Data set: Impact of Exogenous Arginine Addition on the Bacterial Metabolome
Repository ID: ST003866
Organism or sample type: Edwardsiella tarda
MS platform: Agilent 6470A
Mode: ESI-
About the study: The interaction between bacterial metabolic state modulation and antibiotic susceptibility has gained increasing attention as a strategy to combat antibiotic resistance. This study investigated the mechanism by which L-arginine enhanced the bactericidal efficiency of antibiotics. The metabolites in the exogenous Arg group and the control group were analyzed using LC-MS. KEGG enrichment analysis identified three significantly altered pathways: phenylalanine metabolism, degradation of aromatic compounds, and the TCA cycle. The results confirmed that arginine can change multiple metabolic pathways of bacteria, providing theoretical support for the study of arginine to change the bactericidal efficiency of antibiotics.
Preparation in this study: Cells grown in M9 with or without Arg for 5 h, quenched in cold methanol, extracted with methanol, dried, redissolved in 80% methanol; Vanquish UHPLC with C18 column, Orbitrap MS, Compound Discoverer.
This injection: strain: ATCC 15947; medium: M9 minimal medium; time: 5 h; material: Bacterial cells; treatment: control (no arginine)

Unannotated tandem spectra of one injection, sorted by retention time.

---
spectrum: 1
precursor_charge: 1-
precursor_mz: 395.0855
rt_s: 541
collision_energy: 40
mz: [78.9578,110.9839,167.0105,185.0216,227.2014,228.2048]
I: [8,6,9,2,100,3]

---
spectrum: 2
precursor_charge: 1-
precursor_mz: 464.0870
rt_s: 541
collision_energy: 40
mz: [78.9578,214.0475,267.2332,268.2364]
I: [3,2,100,2]

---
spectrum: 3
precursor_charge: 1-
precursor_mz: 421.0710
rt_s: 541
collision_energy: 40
mz: [78.9578,110.9840,185.0212,253.2173,254.2207]
I: [3,2,3,100,3]

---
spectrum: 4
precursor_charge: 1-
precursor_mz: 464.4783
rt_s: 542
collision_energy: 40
mz: [78.9578,267.2333,268.2360]
I: [4,100,2]

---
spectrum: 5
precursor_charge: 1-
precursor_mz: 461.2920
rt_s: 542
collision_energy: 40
mz: [51.0271,267.2335,287.7302,346.0463]
I: [88,100,97,99]

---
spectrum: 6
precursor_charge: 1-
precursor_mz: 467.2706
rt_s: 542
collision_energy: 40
mz: [78.9577,216.0528,267.2327,268.2363,269.2391,270.2419]
I: [8,2,29,100,59,73]

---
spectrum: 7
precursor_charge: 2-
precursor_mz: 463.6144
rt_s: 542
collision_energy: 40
mz: [78.9578,267.2330]
I: [3,100]

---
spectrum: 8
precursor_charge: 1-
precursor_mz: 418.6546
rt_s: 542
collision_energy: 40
mz: [62.0641,68.8832,121.1413,164.1554,218.7802,218.8637,219.0771,219.0988,219.1205]
I: [14,18,16,16,17,39,29,100,37]

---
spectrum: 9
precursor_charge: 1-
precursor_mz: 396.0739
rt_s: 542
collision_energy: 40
mz: [78.9578,110.9840,167.0105,185.0212,227.2017,228.2047]
I: [13,9,12,3,100,42]

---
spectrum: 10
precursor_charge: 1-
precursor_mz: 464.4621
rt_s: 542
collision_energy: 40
mz: [78.9577,214.0480,267.2333,268.2361]
I: [3,2,100,2]

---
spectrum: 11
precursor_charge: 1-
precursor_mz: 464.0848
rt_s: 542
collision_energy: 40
mz: [78.9578,214.0482,267.2332]
I: [4,2,100]

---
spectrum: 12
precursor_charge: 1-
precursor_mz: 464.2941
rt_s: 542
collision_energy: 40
mz: [78.9578,214.0481,267.2334,268.2361]
I: [3,2,100,3]

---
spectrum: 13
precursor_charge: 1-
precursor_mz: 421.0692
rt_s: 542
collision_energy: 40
mz: [78.9577,110.9840,185.0215,253.2173]
I: [3,3,3,100]

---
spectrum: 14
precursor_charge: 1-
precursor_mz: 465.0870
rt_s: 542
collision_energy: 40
mz: [78.9578,140.0107,214.0478,267.2330,268.2364]
I: [13,4,3,86,100]

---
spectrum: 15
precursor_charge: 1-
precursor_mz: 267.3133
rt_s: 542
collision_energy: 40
mz: [267.1453,267.2332,267.2871,267.3020]
I: [1,100,1,1]

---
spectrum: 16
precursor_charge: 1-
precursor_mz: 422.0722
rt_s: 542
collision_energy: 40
mz: [78.9578,110.9839,185.0212,253.2177,254.2206]
I: [2,2,4,100,40]

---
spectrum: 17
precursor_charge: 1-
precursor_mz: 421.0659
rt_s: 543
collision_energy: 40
mz: [78.9577,110.9839,185.0211,253.2173,254.2204]
I: [3,3,3,100,3]

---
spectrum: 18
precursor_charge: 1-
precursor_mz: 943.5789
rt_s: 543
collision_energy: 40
mz: [78.9579,267.2328,268.2358,464.2775,478.2935]
I: [4,100,4,34,22]

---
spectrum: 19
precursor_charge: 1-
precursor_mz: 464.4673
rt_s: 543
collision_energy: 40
mz: [78.9578,214.0480,267.2333,268.2362]
I: [4,2,100,8]

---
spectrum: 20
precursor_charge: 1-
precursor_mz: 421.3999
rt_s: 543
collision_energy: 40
mz: [78.9578,110.9841,185.0211,253.2174,254.2204]
I: [3,3,3,100,5]

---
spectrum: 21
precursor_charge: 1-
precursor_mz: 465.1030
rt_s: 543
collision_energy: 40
mz: [78.9578,140.0107,214.0478,267.2336,268.2364]
I: [6,2,2,100,36]

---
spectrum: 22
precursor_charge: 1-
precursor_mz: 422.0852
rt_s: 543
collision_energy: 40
mz: [78.9578,110.9840,185.0210,253.2175,254.2206]
I: [4,3,3,100,53]

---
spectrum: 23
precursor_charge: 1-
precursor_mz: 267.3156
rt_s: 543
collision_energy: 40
mz: [220.9234]
I: [100]

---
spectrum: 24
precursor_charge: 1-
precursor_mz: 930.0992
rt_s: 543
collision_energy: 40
mz: [78.9578,214.0481,267.2330,268.2363,464.2777,465.2819]
I: [4,2,100,7,58,6]

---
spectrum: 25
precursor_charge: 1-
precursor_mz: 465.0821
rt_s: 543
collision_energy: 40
mz: [78.9578,140.0105,214.0481,267.2331,268.2363]
I: [7,3,3,100,66]

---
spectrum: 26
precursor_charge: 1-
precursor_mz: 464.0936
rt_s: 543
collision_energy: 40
mz: [78.9577,214.0478,267.2331]
I: [3,2,100]

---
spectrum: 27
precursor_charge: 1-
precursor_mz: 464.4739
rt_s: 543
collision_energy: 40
mz: [78.9578,214.0480,267.2332,268.2362]
I: [4,2,100,4]

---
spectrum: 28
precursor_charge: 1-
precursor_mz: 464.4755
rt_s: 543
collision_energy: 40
mz: [78.9577,267.2331,268.2361]
I: [4,100,4]

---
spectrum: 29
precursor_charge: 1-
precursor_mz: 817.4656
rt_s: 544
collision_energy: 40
mz: [78.9577,110.9838,167.0102,185.0217,218.8535,218.8734,227.2011,253.2170,254.2208,395.2196,395.2779,421.2360,421.3004,422.2395]
I: [9,6,5,4,3,3,72,100,3,43,2,47,2,3]

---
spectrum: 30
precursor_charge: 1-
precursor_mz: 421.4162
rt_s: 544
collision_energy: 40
mz: [78.9578,110.9839,185.0214,253.2173,254.2203]
I: [3,2,3,100,7]
